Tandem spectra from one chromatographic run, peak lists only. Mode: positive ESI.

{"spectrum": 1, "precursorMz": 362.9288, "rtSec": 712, "masses": [158.9659,226.9506,233.1246,303.1549,303.1895,307.2291,361.1690,361.1919,361.2218,361.2728], "heights": [100,37,21,25,24,20,35,24,53,51]}

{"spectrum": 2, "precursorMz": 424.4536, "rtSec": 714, "masses": [97.9461,119.0906,123.0435,172.1686,173.0838,186.1825,193.0810,310.1723,335.1919,424.4505], "heights": [23,19,21,46,19,24,21,20,20,100]}

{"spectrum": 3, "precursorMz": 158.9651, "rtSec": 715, "masses": [116.0578,118.0627,144.0769,144.9350], "heights": [28,39,100,11]}

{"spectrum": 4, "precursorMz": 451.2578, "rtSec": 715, "masses": [209.0771,226.2511,254.2828,277.1766,389.2402,431.2981,436.4859,448.2916,449.2747,451.2525], "heights": [12,15,20,17,12,19,22,12,27,100]}

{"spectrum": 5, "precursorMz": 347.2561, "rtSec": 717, "masses": [56.0402,123.1202,173.0331,177.0860,188.0765,206.1218,231.0708,255.1489,279.0619,345.2454], "heights": [82,66,73,59,70,59,79,66,60,100]}

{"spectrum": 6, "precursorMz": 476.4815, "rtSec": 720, "masses": [165.1319,167.0506,233.7955,251.0921,343.2250,429.2815,473.3660,474.1823,474.3993,476.4835], "heights": [31,31,30,51,46,52,41,44,84,100]}

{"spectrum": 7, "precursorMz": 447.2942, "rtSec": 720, "masses": [235.1356,311.1508,350.2055,360.2401,384.2535,389.2625,445.2078,445.2751,445.3387,447.2931], "heights": [9,9,9,10,9,15,11,16,32,100]}

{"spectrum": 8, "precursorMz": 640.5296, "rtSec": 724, "masses": [158.9608,226.9527,385.2756,386.2709,405.3424,523.5876,572.5389,637.4368,638.5079,640.5266], "heights": [32,45,100,56,28,35,29,41,30,49]}

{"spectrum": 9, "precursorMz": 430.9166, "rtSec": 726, "masses": [158.9654,159.9719,191.1063,221.1131,226.9516,261.0730,361.1335,373.2595,429.2355,429.2713], "heights": [100,17,28,20,23,21,20,18,21,24]}

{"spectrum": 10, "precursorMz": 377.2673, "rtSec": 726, "masses": [107.9687,111.0471,137.0572,172.9847,215.1399,233.1106,249.1094,249.1805,375.2177,375.2471], "heights": [21,20,24,21,20,23,25,23,26,100]}

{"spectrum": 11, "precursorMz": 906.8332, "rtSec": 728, "masses": [226.9535,430.9185,498.9172,522.5984,523.6035,566.8913,634.8831,702.8709,770.8404,838.8309], "heights": [39,71,35,73,100,72,62,36,39,43]}

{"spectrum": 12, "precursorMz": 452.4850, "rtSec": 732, "masses": [111.1183,178.9820,223.0992,228.2322,230.2635,256.2690,265.0446,436.4880,450.2325,452.4814], "heights": [7,5,5,7,5,8,6,7,8,100]}

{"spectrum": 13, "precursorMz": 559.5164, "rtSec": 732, "masses": [158.9656,226.9489,331.2586,499.4005,556.4254,557.4138,557.4218,557.4447,557.4846,559.5110], "heights": [24,26,23,25,26,32,25,35,81,100]}

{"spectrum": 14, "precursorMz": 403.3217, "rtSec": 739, "masses": [132.9954,170.0956,189.0556,207.0623,259.1575,313.1967,315.1835,401.1905,401.3071,403.3210], "heights": [33,31,31,54,33,41,37,38,47,100]}

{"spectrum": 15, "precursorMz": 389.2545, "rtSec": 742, "masses": [125.0178,173.0879,191.1019,303.1230,314.9561,333.1677,387.1906,387.2332,387.2860,389.2492], "heights": [6,6,6,6,7,8,13,16,8,100]}

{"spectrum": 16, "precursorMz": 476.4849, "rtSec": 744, "masses": [120.9825,135.0006,193.0878,231.1398,263.2068,319.1944,408.1940,473.3861,474.2641,474.3945], "heights": [40,62,68,43,43,67,41,67,42,100]}

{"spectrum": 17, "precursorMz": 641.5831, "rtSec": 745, "masses": [207.1066,226.9535,373.1939,439.1314,448.3175,505.3391,571.5492,639.4008,639.4918,641.5778], "heights": [23,55,33,26,24,29,22,40,23,100]}

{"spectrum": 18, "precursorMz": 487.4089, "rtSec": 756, "masses": [150.0907,159.9702,171.1084,201.9604,216.9206,217.0511,226.9489,262.1519,431.3380,485.3564], "heights": [50,54,47,47,68,61,71,52,64,100]}

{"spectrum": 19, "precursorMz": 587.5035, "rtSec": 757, "masses": [251.1138,403.3106,451.2544,452.2682,544.5349,584.5320,585.3677,585.4583,585.5537,587.4974], "heights": [21,22,28,20,21,27,20,27,100,85]}

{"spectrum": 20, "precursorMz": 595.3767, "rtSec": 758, "masses": [188.1579,226.9543,284.2915,325.1462,578.6285,593.2982,593.3589,593.3762,593.3913,595.3743], "heights": [55,69,57,43,56,79,55,44,60,100]}

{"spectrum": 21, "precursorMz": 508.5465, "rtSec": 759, "masses": [235.1359,254.2840,256.2556,270.2767,335.1743,337.1741,371.1602,505.3275,506.3349,508.5452], "heights": [5,7,6,8,9,5,7,14,10,100]}

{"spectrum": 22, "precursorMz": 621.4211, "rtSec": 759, "masses": [158.9661,206.1796,226.9525,282.3123,520.5697,618.4442,619.4012,619.4471,619.4813,621.4140], "heights": [23,19,21,29,29,27,46,23,20,100]}

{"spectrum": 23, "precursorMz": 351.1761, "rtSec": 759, "masses": [123.0402,130.1611,168.0576,185.1123,193.0904,223.0861,235.1054,240.1741,292.1584,349.1810], "heights": [73,50,52,74,62,52,52,51,50,100]}

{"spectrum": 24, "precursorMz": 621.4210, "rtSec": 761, "masses": [158.9691,216.9237,223.0933,226.9527,407.2554,520.5839,619.4032,619.4440,619.6616,621.4144], "heights": [17,26,20,42,17,18,32,19,18,100]}

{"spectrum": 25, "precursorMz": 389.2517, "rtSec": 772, "masses": [131.9674,134.0978,149.0257,175.0696,178.9917,221.1192,329.1747,333.2063,387.2304,389.2536], "heights": [10,8,8,8,8,11,8,10,17,100]}

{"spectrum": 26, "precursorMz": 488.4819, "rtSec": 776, "masses": [151.0358,158.9607,216.9236,226.9524,250.2975,314.1928,319.1926,355.2156,432.2668,488.4766], "heights": [66,53,58,49,51,47,62,47,53,100]}

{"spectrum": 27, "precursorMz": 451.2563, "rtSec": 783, "masses": [86.8947,107.0455,109.1085,235.1297,357.1366,448.2915,448.3506,448.7792,449.3097,451.2549], "heights": [15,14,15,14,15,17,15,16,16,100]}

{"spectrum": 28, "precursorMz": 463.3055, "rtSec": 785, "masses": [123.0823,186.0833,226.9530,247.1743,291.1526,443.3466,460.2900,461.2616,461.3127,461.3592], "heights": [39,39,46,43,47,100,40,76,41,54]}

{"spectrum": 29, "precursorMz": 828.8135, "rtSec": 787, "masses": [226.9508,321.1635,344.7169,355.0732,362.9278,420.8815,422.9124,490.8673,556.8754,825.6667], "heights": [77,46,24,59,100,24,24,23,23,26]}

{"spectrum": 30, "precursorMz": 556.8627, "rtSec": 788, "masses": [147.0901,158.9624,159.9683,216.9218,218.9176,226.9520,302.1783,509.5502,554.3652,554.8671], "heights": [21,73,23,50,29,100,24,31,51,50]}

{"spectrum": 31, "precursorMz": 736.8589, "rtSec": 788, "masses": [100.0468,226.9541,230.2458,294.9399,362.9269,430.9080,498.8945,603.2913,638.8349,703.9507], "heights": [40,100,30,39,32,44,52,44,30,32]}

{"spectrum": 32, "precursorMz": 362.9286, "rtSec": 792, "masses": [46.9969,90.9777,158.9633,194.0870,226.9530,234.2604,235.1325,238.1453,304.1344,361.2687], "heights": [12,28,100,12,24,15,11,13,15,13]}

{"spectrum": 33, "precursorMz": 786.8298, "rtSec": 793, "masses": [223.2091,226.9533,242.9234,294.9494,362.9205,378.8969,451.2525,581.2048,587.2302,649.2133], "heights": [23,100,27,25,26,25,39,33,50,24]}

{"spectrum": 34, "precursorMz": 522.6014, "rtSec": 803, "masses": [121.0990,251.1337,294.2626,304.8553,340.9544,433.3261,443.9769,474.2610,484.3271,522.5964], "heights": [28,35,31,31,29,29,28,34,33,100]}

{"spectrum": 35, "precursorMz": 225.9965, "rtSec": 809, "masses": [98.0007,100.9326,101.9497,118.9380,120.9510,151.0069,156.9738,158.9828,174.9899,184.9721], "heights": [48,72,100,39,44,40,45,42,41,91]}

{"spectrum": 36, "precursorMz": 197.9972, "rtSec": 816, "masses": [115.9356,120.9536,122.9524,138.9559,140.9507,140.9595,141.0743,156.9665,158.9666,174.9716], "heights": [31,100,36,54,41,28,31,59,29,65]}

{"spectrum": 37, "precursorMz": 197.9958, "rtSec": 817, "masses": [116.9879,117.9370,118.0495,120.9562,128.9358,138.9544,140.9599,156.9619,166.9553,174.9750], "heights": [37,44,38,58,37,42,100,96,51,38]}

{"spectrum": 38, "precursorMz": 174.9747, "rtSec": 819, "masses": [88.9135,92.9023,117.0546,120.9535,122.9433,138.9535,138.9709,145.0835,146.0920,156.9662], "heights": [41,47,51,100,42,94,53,53,47,48]}

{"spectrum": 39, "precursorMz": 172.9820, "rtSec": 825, "masses": [92.8969,97.9694,108.9879,113.9640,116.9301,134.9414,138.9519,152.9505,156.9634,163.9043], "heights": [40,62,41,38,100,40,46,45,45,32]}

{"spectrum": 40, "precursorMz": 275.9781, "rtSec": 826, "masses": [121.1035,136.1097,136.9236,138.9621,185.9294,193.9054,198.9279,201.9307,213.9230,234.9521], "heights": [38,42,38,37,36,36,57,38,56,100]}

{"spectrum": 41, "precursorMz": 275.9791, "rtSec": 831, "masses": [107.1071,115.9633,152.9575,158.0905,198.9285,215.9006,216.9388,234.9471,234.9666,237.8791], "heights": [34,43,32,32,68,34,57,100,32,34]}

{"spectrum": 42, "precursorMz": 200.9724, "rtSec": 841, "masses": [101.9491,104.9573,107.0043,115.9485,118.0044,139.9279,140.9574,156.9799,158.0632,174.9708], "heights": [100,45,72,43,45,45,45,58,56,54]}

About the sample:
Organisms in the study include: Acropora, Porites
Acquired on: maXis
Sample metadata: setting: Starbuck island; method: maXis qTOF positive mode; transect sample: C; material: coral or algae tissue disc; extract: 70% methanol
Project: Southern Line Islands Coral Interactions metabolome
